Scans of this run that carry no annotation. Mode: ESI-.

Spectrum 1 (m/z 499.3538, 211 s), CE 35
1. 90.881=100
2. 141.130=86
3. 167.207=82
4. 176.953=84
5. 188.887=88
6. 389.246=91

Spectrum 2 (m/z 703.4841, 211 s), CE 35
1. 100.933=51
2. 111.912=22
3. 115.921=39
4. 135.945=25
5. 153.120=21
6. 158.976=100
7. 169.931=23
8. 222.038=22
9. 232.213=21
10. 297.768=22
11. 369.337=37
12. 370.342=29
13. 614.109=27
14. 635.475=49
15. 635.767=25
16. 665.512=24
17. 678.420=30
18. 678.492=21

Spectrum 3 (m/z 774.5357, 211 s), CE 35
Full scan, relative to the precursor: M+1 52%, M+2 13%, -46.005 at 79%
1. 126.914=1
2. 130.086=7
3. 136.062=2
4. 140.071=2
5. 163.983=2
6. 168.113=5
7. 186.123=6
8. 199.180=3
9. 243.171=2
10. 280.262=2
11. 304.996=2
12. 311.152=3
13. 328.954=2
14. 349.283=3
15. 369.335=6
16. 425.274=7
17. 432.357=27
18. 450.367=33
19. 480.379=17
20. 494.538=2
21. 689.519=100
22. 728.481=3

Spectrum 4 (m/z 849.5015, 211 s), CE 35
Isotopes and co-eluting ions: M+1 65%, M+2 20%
1. 100.933=86
2. 115.920=46
3. 116.928=2
4. 127.979=2
5. 158.975=100
6. 185.778=2
7. 313.698=2
8. 322.269=2
9. 351.305=2
10. 390.360=2
11. 391.398=2
12. 517.388=4

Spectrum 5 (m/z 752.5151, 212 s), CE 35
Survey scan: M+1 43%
1. 90.918=4
2. 91.021=5
3. 114.847=6
4. 121.065=6
5. 135.820=6
6. 369.336=11
7. 370.339=12
8. 450.369=18
9. 689.519=80
10. 752.515=100

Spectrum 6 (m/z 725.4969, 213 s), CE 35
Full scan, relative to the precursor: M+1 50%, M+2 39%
1. 130.088=10
2. 140.072=1
3. 168.115=8
4. 181.098=1
5. 186.125=5
6. 199.182=3
7. 243.172=1
8. 280.265=4
9. 312.267=5
10. 320.260=1
11. 349.287=4
12. 381.288=2
13. 389.354=1
14. 425.278=8
15. 432.325=1
16. 432.361=38
17. 450.371=40
18. 480.383=18
19. 615.524=1
20. 689.421=2
21. 689.525=100
22. 725.502=62

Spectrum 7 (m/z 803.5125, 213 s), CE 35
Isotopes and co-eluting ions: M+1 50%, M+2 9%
1. 94.895=6
2. 112.150=7
3. 112.985=100
4. 168.870=8
5. 172.843=9
6. 240.012=9
7. 251.075=11
8. 275.016=12
9. 352.041=10
10. 534.880=11
11. 690.522=32
12. 774.212=11

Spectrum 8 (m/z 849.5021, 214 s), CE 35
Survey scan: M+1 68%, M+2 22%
1. 99.925=5
2. 100.933=80
3. 103.045=2
4. 106.104=2
5. 115.920=61
6. 116.946=2
7. 123.898=2
8. 127.861=2
9. 156.089=2
10. 158.007=2
11. 158.975=100
12. 171.039=2
13. 224.146=2
14. 233.202=2
15. 517.391=3
16. 574.102=2
17. 697.596=3
18. 722.510=3
19. 788.420=3

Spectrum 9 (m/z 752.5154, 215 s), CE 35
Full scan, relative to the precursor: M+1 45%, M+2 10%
1. 99.973=36
2. 114.882=38
3. 115.919=39
4. 120.155=31
5. 136.164=43
6. 156.066=45
7. 172.798=53
8. 184.165=46
9. 218.245=66
10. 370.338=73
11. 410.321=59
12. 432.017=53
13. 455.156=52
14. 690.517=100
15. 717.542=68

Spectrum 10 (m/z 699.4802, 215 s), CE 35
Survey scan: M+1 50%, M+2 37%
1. 110.961=6
2. 130.087=9
3. 169.917=7
4. 210.207=8
5. 296.891=7
6. 414.698=7
7. 420.361=26
8. 438.371=28
9. 443.369=7
10. 468.381=12
11. 478.657=7
12. 663.508=100
13. 665.836=9
14. 699.485=66

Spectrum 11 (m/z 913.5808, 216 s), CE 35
1. 98.913=4
2. 102.123=4
3. 122.155=5
4. 123.018=5
5. 124.052=5
6. 257.152=18
7. 338.346=8
8. 661.454=8
9. 913.580=100

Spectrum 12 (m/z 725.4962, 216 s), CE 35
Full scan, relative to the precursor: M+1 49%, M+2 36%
1. 85.041=1
2. 130.088=14
3. 140.072=2
4. 168.114=11
5. 181.098=1
6. 186.125=8
7. 197.166=1
8. 198.125=1
9. 199.182=3
10. 225.161=1
11. 243.171=2
12. 280.265=4
13. 312.266=3
14. 349.287=5
15. 425.278=7
16. 432.361=39
17. 450.372=42
18. 462.371=1
19. 480.382=16
20. 689.420=2
21. 689.525=100
22. 725.502=64

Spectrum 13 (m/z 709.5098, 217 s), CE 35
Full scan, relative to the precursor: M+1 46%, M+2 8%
1. 100.934=3
2. 116.071=3
3. 116.111=2
4. 130.087=4
5. 131.091=3
6. 140.072=3
7. 168.114=7
8. 186.124=5
9. 407.347=3
10. 411.261=3
11. 412.266=3
12. 420.361=7
13. 421.364=27
14. 438.370=13
15. 439.375=22
16. 452.503=2
17. 453.097=3
18. 468.380=5
19. 469.386=13
20. 590.448=14
21. 591.440=2
22. 664.512=100

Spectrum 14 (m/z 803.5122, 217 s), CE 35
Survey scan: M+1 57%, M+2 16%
1. 91.889=10
2. 111.986=10
3. 112.985=100
4. 125.876=13
5. 126.884=13
6. 142.815=15
7. 145.006=14
8. 162.847=16
9. 275.742=19
10. 387.078=20

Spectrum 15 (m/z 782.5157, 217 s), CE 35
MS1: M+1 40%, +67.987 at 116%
1. 86.945=2
2. 86.948=2
3. 96.969=9
4. 96.972=1
5. 115.121=2
6. 129.937=2
7. 143.063=2
8. 221.887=3
9. 259.021=5
10. 285.916=3
11. 620.463=47
12. 677.391=3
13. 782.515=100

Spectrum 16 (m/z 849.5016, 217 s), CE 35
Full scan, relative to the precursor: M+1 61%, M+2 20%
1. 91.859=2
2. 99.925=3
3. 100.933=62
4. 111.910=3
5. 115.920=51
6. 158.975=100
7. 354.004=4
8. 517.389=4
9. 724.184=4
10. 838.412=4

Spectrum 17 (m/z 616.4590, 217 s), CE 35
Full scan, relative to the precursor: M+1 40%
1. 79.957=2
2. 80.965=4
3. 156.815=1
4. 180.997=1
5. 268.954=1
6. 308.257=4
7. 324.198=1
8. 348.220=13
9. 350.236=19
10. 375.238=4
11. 390.228=2
12. 406.229=1
13. 407.126=1
14. 462.284=3
15. 480.296=24
16. 534.488=1
17. 554.314=2
18. 569.625=1
19. 570.345=15
20. 581.016=1
21. 608.395=1
22. 616.459=100

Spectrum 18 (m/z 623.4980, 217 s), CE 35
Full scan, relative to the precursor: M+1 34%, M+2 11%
1. 93.915=4
2. 100.933=4
3. 130.087=41
4. 146.907=4
5. 187.144=7
6. 222.746=3
7. 231.134=4
8. 255.957=4
9. 267.214=7
10. 273.144=5
11. 309.188=6
12. 311.204=8
13. 313.220=7
14. 470.306=4
15. 492.404=5
16. 503.406=4
17. 605.493=4
18. 623.499=100

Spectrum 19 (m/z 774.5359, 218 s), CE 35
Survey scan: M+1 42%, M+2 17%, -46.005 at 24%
1. 100.933=7
2. 104.864=4
3. 104.887=5
4. 106.084=5
5. 116.127=5
6. 130.087=7
7. 276.212=10
8. 278.210=8
9. 413.427=8
10. 432.357=42
11. 450.369=27
12. 480.378=29
13. 561.558=10
14. 689.520=100

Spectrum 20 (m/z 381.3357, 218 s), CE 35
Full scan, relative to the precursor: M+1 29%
1. 149.034=3
2. 168.894=3
3. 176.900=3
4. 181.799=3
5. 243.053=3
6. 244.887=4
7. 311.149=10
8. 327.908=3
9. 335.330=16
10. 381.336=100

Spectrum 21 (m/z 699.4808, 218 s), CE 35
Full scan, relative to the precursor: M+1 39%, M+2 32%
1. 116.071=2
2. 130.087=8
3. 139.820=2
4. 168.114=5
5. 177.840=2
6. 185.165=4
7. 186.125=7
8. 197.807=2
9. 222.842=2
10. 226.006=2
11. 229.156=2
12. 268.265=5
13. 280.168=2
14. 298.251=3
15. 337.287=4
16. 411.262=7
17. 420.361=38
18. 438.371=36
19. 468.382=11
20. 589.506=2
21. 663.509=100
22. 699.486=64

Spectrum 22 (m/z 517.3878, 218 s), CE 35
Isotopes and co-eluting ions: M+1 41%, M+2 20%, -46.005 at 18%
1. 92.897=8
2. 112.985=34
3. 134.106=8
4. 164.047=40
5. 170.828=11
6. 173.060=12
7. 312.876=8
8. 381.337=9
9. 413.341=32
10. 517.388=100

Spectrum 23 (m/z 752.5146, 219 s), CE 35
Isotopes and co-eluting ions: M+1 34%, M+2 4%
1. 96.923=4
2. 96.969=6
3. 214.853=6
4. 282.979=7
5. 397.441=7
6. 470.998=8
7. 559.825=8
8. 590.454=34
9. 616.457=25
10. 648.336=7
11. 689.517=11
12. 716.540=22
13. 752.508=100

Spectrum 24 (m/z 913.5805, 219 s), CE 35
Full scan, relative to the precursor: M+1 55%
1. 103.872=4
2. 132.013=4
3. 133.172=4
4. 144.969=4
5. 151.148=4
6. 157.202=5
7. 186.845=4
8. 188.209=4
9. 257.153=28
10. 263.050=5
11. 277.179=6
12. 396.104=5
13. 480.987=7
14. 605.383=7
15. 725.337=6
16. 767.198=6
17. 913.580=100

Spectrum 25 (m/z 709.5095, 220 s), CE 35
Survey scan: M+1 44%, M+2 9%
1. 130.087=7
2. 168.115=6
3. 169.118=2
4. 185.166=2
5. 186.125=4
6. 268.264=2
7. 298.250=1
8. 338.290=2
9. 367.271=1
10. 411.263=4
11. 412.266=3
12. 420.361=12
13. 421.364=24
14. 438.371=13
15. 439.375=23
16. 468.383=5
17. 469.385=11
18. 574.453=1
19. 590.509=1
20. 663.505=2
21. 664.415=2
22. 664.513=100

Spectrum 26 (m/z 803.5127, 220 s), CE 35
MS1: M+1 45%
1. 112.985=100
2. 139.006=28
3. 267.730=31
4. 339.161=35
5. 393.903=38
6. 420.689=39

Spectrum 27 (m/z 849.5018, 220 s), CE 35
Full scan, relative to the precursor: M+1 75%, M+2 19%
1. 99.925=5
2. 100.933=72
3. 115.920=43
4. 141.162=5
5. 158.928=6
6. 158.975=100
7. 206.923=8
8. 220.015=7
9. 247.079=7
10. 294.974=8
11. 407.004=8
12. 493.000=8

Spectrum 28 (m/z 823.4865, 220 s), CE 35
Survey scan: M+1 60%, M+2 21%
1. 100.933=68
2. 115.920=43
3. 151.930=4
4. 158.975=100
5. 225.879=7
6. 290.242=5
7. 291.683=5
8. 328.883=5
9. 461.317=5
10. 664.790=6
11. 694.778=5
12. 764.636=6

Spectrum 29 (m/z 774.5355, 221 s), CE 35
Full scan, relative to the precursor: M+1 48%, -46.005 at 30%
1. 100.933=8
2. 106.893=6
3. 168.113=14
4. 176.135=9
5. 206.852=9
6. 308.126=10
7. 326.688=14
8. 369.335=12
9. 383.233=12
10. 417.304=13
11. 432.357=33
12. 439.266=11
13. 450.367=25
14. 464.383=13
15. 480.379=19
16. 672.316=11
17. 689.519=100
18. 700.865=12
19. 771.930=13

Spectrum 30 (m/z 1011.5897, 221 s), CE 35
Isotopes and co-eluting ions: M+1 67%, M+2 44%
1. 107.051=2
2. 129.066=4
3. 137.823=3
4. 154.866=4
5. 157.040=3
6. 164.071=6
7. 197.796=4
8. 272.828=4
9. 321.037=4
10. 390.176=10
11. 404.191=6
12. 550.267=5
13. 554.654=4
14. 663.310=10
15. 707.339=6
16. 931.585=19
17. 975.612=100

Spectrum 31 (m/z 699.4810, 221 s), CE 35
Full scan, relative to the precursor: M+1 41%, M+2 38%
1. 112.986=2
2. 130.088=9
3. 146.834=2
4. 168.115=5
5. 185.166=3
6. 186.125=6
7. 229.155=2
8. 233.889=2
9. 268.265=3
10. 298.251=4
11. 303.058=2
12. 337.287=4
13. 367.271=3
14. 411.263=9
15. 420.361=36
16. 438.372=48
17. 468.382=12
18. 589.510=2
19. 606.271=2
20. 641.991=2
21. 663.509=100
22. 699.486=64

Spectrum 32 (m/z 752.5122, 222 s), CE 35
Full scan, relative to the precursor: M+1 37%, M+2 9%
1. 96.969=7
2. 104.904=2
3. 140.089=3
4. 180.919=3
5. 225.977=3
6. 305.979=3
7. 335.855=3
8. 350.235=7
9. 459.382=5
10. 590.453=35
11. 616.460=6
12. 638.441=7
13. 689.519=4
14. 709.004=3
15. 716.537=12
16. 717.805=4
17. 752.506=100

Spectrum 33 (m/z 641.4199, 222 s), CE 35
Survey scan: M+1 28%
1. 77.885=3
2. 78.958=41
3. 145.059=3
4. 147.968=3
5. 266.859=3
6. 293.187=8
7. 307.203=80
8. 317.289=3
9. 333.209=26
10. 345.709=3
11. 351.219=8
12. 369.336=3
13. 408.734=3
14. 463.271=14
15. 505.319=11
16. 595.369=11
17. 641.419=100

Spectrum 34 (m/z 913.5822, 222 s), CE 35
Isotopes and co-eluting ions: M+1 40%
1. 107.078=8
2. 127.858=9
3. 143.848=10
4. 228.077=14
5. 257.153=23
6. 290.149=14
7. 343.973=13
8. 479.902=14
9. 495.727=15
10. 527.827=15
11. 867.606=19
12. 913.581=100

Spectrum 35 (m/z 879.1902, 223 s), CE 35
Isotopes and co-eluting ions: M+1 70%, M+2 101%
1. 110.960=43
2. 206.884=63
3. 223.027=100
4. 305.902=66
5. 319.987=63
6. 355.724=87
7. 406.246=62
8. 510.361=75
9. 617.043=79
10. 677.363=72

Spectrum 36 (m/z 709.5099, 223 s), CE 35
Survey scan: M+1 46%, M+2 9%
1. 122.875=2
2. 130.087=5
3. 168.115=5
4. 186.125=5
5. 299.255=2
6. 337.287=2
7. 412.264=4
8. 420.360=10
9. 421.364=25
10. 438.372=8
11. 439.375=21
12. 457.288=2
13. 468.384=5
14. 469.385=7
15. 514.045=2
16. 574.453=55
17. 610.301=2
18. 615.766=2
19. 663.507=3
20. 664.513=100
21. 666.571=2
22. 682.985=2

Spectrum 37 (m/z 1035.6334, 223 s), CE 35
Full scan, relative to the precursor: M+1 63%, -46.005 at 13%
1. 109.962=2
2. 144.007=2
3. 172.108=5
4. 175.858=2
5. 198.110=4
6. 203.081=3
7. 214.118=5
8. 265.057=3
9. 284.139=3
10. 408.280=2
11. 418.208=7
12. 536.249=9
13. 563.628=3
14. 677.328=8
15. 721.354=4
16. 730.875=2
17. 922.296=3
18. 927.586=4
19. 945.603=30
20. 971.627=3
21. 989.628=100

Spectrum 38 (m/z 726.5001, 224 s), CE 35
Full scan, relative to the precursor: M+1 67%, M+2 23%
1. 112.986=10
2. 146.007=4
3. 186.125=5
4. 240.726=4
5. 327.657=4
6. 353.029=4
7. 394.358=4
8. 419.433=4
9. 433.363=8
10. 446.377=8
11. 447.379=15
12. 450.370=5
13. 451.373=6
14. 464.388=7
15. 465.390=16
16. 494.398=6
17. 555.426=4
18. 574.456=4
19. 662.378=4
20. 677.629=4
21. 690.528=100
22. 726.505=64

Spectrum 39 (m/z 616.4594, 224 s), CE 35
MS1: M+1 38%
1. 161.201=2
2. 278.315=2
3. 281.174=3
4. 350.236=98
5. 351.239=100
6. 459.213=3
7. 463.284=3
8. 480.295=7
9. 481.298=25
10. 555.313=3
11. 571.348=13

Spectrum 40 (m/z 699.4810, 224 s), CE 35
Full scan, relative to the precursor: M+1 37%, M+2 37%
1. 104.027=4
2. 130.087=10
3. 168.114=10
4. 235.022=4
5. 268.265=7
6. 268.875=4
7. 279.217=4
8. 285.027=5
9. 298.029=5
10. 320.362=4
11. 332.832=4
12. 412.662=4
13. 420.360=32
14. 438.371=39
15. 468.381=8
16. 663.509=100
17. 699.486=66

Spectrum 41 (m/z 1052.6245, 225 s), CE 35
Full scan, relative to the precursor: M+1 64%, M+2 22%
1. 109.962=3
2. 124.027=3
3. 152.090=3
4. 172.108=4
5. 198.045=3
6. 202.839=5
7. 265.266=4
8. 277.130=4
9. 348.896=4
10. 381.755=4
11. 408.134=5
12. 418.208=10
13. 450.331=4
14. 536.250=11
15. 677.329=9
16. 756.165=4
17. 945.603=31
18. 972.621=21
19. 989.630=100
20. 994.163=4
21. 1016.649=52
22. 1052.627=5

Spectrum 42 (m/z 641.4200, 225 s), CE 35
1. 77.099=2
2. 78.018=2
3. 78.959=39
4. 79.957=2
5. 84.004=2
6. 96.969=2
7. 100.933=2
8. 139.170=2
9. 262.197=2
10. 293.187=5
11. 300.176=2
12. 307.203=72
13. 307.223=2
14. 333.209=25
15. 351.220=5
16. 413.172=3
17. 463.271=10
18. 465.513=2
19. 505.318=8
20. 595.369=11
21. 607.856=2
22. 641.419=100

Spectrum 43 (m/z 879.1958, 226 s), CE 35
1. 98.998=40
2. 99.029=43
3. 112.987=54
4. 122.137=56
5. 136.037=57
6. 144.982=69
7. 163.825=76
8. 216.012=86
9. 370.134=100
10. 482.566=81
11. 631.859=84
12. 722.473=81

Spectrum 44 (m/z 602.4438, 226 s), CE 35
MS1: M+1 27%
1. 79.957=1
2. 120.149=1
3. 332.938=1
4. 333.210=2
5. 350.236=7
6. 393.064=1
7. 447.379=1
8. 460.773=1
9. 602.439=100

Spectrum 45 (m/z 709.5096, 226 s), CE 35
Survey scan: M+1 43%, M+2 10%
1. 85.109=2
2. 90.935=2
3. 121.831=2
4. 200.026=2
5. 201.948=2
6. 312.187=2
7. 333.209=2
8. 339.011=3
9. 396.925=2
10. 420.361=2
11. 421.364=4
12. 438.371=4
13. 439.372=4
14. 470.837=2
15. 574.204=2
16. 574.453=100
17. 654.898=2
18. 664.513=22
19. 686.044=3

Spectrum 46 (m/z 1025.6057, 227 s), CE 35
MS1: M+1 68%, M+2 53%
1. 109.958=2
2. 109.962=2
3. 164.071=2
4. 172.108=4
5. 203.081=3
6. 214.119=4
7. 215.081=2
8. 263.139=2
9. 406.212=2
10. 418.208=11
11. 467.227=2
12. 519.223=2
13. 536.250=8
14. 635.318=2
15. 677.328=8
16. 721.352=4
17. 915.592=3
18. 927.593=5
19. 945.602=38
20. 971.618=2
21. 989.629=100
22. 1025.606=6

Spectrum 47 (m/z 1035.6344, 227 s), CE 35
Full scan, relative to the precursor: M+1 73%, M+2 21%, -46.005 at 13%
1. 109.958=2
2. 109.962=2
3. 164.071=2
4. 172.108=4
5. 196.108=2
6. 203.081=2
7. 214.119=4
8. 215.081=2
9. 320.159=1
10. 418.207=9
11. 467.228=2
12. 519.221=1
13. 536.250=9
14. 635.319=3
15. 677.328=9
16. 721.352=3
17. 915.596=3
18. 927.591=4
19. 945.602=38
20. 959.616=2
21. 971.618=3
22. 989.628=100

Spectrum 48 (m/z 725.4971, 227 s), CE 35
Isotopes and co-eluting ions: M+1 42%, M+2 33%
1. 130.087=12
2. 140.915=4
3. 168.114=14
4. 186.125=6
5. 264.121=5
6. 434.376=8
7. 439.375=6
8. 440.379=7
9. 446.377=35
10. 450.370=6
11. 452.386=14
12. 464.388=27
13. 470.388=5
14. 480.381=4
15. 494.398=13
16. 603.930=4
17. 635.478=36
18. 679.530=39
19. 689.525=100
20. 725.503=44

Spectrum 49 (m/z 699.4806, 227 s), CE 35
1. 91.093=17
2. 99.935=17
3. 127.921=18
4. 173.791=18
5. 325.384=19
6. 406.052=18
7. 413.439=19
8. 420.359=21
9. 438.371=27
10. 458.408=18
11. 540.964=22
12. 564.066=20
13. 663.509=100
14. 699.483=74

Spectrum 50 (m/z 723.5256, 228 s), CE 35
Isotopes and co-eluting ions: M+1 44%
1. 130.088=7
2. 140.072=1
3. 168.115=6
4. 186.125=6
5. 199.182=3
6. 243.171=1
7. 268.265=4
8. 294.182=1
9. 308.260=1
10. 312.266=3
11. 337.287=4
12. 381.288=1
13. 383.354=1
14. 420.361=35
15. 425.278=5
16. 438.372=32
17. 468.382=20
18. 677.421=2
19. 677.525=100

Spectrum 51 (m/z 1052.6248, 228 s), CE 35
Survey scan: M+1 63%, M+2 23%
1. 110.074=5
2. 121.002=5
3. 197.917=6
4. 217.051=6
5. 362.809=7
6. 418.209=13
7. 419.210=10
8. 448.287=9
9. 536.245=7
10. 648.124=8
11. 677.324=11
12. 766.953=7
13. 783.429=8
14. 784.596=8
15. 857.273=8
16. 946.606=33
17. 971.618=29
18. 973.623=15
19. 990.632=100
20. 1015.645=58
21. 1017.651=38
22. 1047.811=8

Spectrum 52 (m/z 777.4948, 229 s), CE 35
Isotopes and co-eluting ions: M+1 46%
1. 96.885=18
2. 112.985=100
3. 126.927=21
4. 133.945=22
5. 205.062=27
6. 209.213=28
7. 243.729=27
8. 257.798=30
9. 327.973=29
10. 334.105=31
11. 463.568=34
12. 555.039=31
13. 721.346=30

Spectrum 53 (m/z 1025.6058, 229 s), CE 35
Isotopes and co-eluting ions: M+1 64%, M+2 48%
1. 109.958=2
2. 109.962=2
3. 164.070=3
4. 172.108=4
5. 203.081=3
6. 214.118=4
7. 215.081=3
8. 232.108=2
9. 284.138=2
10. 404.192=3
11. 418.207=10
12. 467.227=2
13. 536.249=6
14. 677.327=9
15. 721.354=2
16. 915.591=2
17. 927.592=5
18. 945.602=36
19. 959.617=2
20. 971.618=3
21. 989.628=100
22. 1025.605=4

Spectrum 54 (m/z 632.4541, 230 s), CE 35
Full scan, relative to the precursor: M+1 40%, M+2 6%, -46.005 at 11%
1. 127.097=48
2. 266.203=59
3. 329.313=44
4. 335.267=54
5. 375.239=100
6. 376.236=52
7. 407.005=50
8. 472.829=54
9. 521.866=49

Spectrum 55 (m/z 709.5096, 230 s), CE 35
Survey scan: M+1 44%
1. 116.072=7
2. 126.056=1
3. 168.115=5
4. 171.151=2
5. 186.125=4
6. 215.141=2
7. 282.281=3
8. 284.235=3
9. 351.302=3
10. 397.247=5
11. 434.376=26
12. 452.387=24
13. 482.398=11
14. 663.411=2
15. 663.443=2
16. 663.509=100

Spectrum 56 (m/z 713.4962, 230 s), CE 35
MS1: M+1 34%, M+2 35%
1. 130.087=6
2. 147.184=3
3. 168.115=7
4. 179.069=3
5. 186.125=6
6. 221.155=5
7. 247.987=3
8. 251.839=3
9. 312.265=4
10. 337.285=5
11. 420.361=35
12. 425.277=7
13. 438.372=43
14. 463.346=4
15. 468.382=13
16. 509.358=4
17. 563.318=3
18. 610.398=4
19. 675.507=4
20. 677.525=100
21. 708.920=4
22. 713.501=67

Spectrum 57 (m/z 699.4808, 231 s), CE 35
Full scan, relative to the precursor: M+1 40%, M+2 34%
1. 116.072=10
2. 126.056=2
3. 168.115=7
4. 171.150=2
5. 186.125=5
6. 215.141=1
7. 282.281=4
8. 284.235=3
9. 322.275=1
10. 351.303=4
11. 353.257=1
12. 397.246=8
13. 434.376=35
14. 452.387=36
15. 464.386=1
16. 482.398=8
17. 502.440=1
18. 589.509=2
19. 663.411=2
20. 663.444=2
21. 663.509=100
22. 699.486=64

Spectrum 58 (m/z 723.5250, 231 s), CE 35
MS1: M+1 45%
1. 130.087=9
2. 140.072=1
3. 168.114=7
4. 181.099=1
5. 186.125=7
6. 199.182=4
7. 243.172=4
8. 268.265=5
9. 294.182=2
10. 312.267=4
11. 337.287=6
12. 381.287=2
13. 383.354=3
14. 420.361=39
15. 421.345=1
16. 425.278=8
17. 438.372=39
18. 468.382=17
19. 502.437=2
20. 612.942=1
21. 627.550=1
22. 677.525=100

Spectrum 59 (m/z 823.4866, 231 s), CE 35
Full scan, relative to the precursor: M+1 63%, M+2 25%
1. 95.952=1
2. 99.925=3
3. 100.933=62
4. 115.920=45
5. 116.928=2
6. 125.964=1
7. 148.845=2
8. 158.975=100
9. 210.053=2
10. 261.814=2
11. 323.984=2
12. 350.235=4
13. 351.237=3
14. 562.671=2
15. 618.475=3
16. 619.479=26
17. 671.274=2
18. 803.665=2

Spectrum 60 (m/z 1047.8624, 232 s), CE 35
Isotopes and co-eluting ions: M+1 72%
1. 116.071=3
2. 168.113=4
3. 171.150=1
4. 186.124=3
5. 215.139=1
6. 282.279=1
7. 284.233=2
8. 337.345=12
9. 351.300=2
10. 383.351=30
11. 397.243=5
12. 434.373=19
13. 452.383=22
14. 482.394=8
15. 663.504=100
16. 957.604=2
17. 1001.621=11

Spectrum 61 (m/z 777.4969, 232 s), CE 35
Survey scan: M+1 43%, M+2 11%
1. 88.892=2
2. 107.918=2
3. 110.975=3
4. 112.985=100
5. 153.849=2
6. 153.860=3
7. 356.715=3
8. 415.079=3
9. 452.384=5
10. 663.505=15
11. 748.896=3
12. 777.499=8

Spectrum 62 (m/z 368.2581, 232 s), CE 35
1. 67.936=4
2. 116.050=35
3. 128.000=5
4. 156.998=5
5. 183.049=11
6. 199.044=9
7. 224.076=25
8. 264.034=8
9. 268.067=6
10. 287.282=5
11. 296.097=22
12. 324.092=56
13. 368.258=100

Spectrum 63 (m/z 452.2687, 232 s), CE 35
1. 74.980=6
2. 171.068=5
3. 338.350=31
4. 384.355=100
5. 387.839=6

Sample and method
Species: Homo sapiens
Acquired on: Obitrap ID-X Tribrid
Decomposition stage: Skeletonised
Time: 872 days post-mortem
Material: tibial bone
Method: HILIC, negative ESI, metabolomics
Clinical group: deceased body donor
Data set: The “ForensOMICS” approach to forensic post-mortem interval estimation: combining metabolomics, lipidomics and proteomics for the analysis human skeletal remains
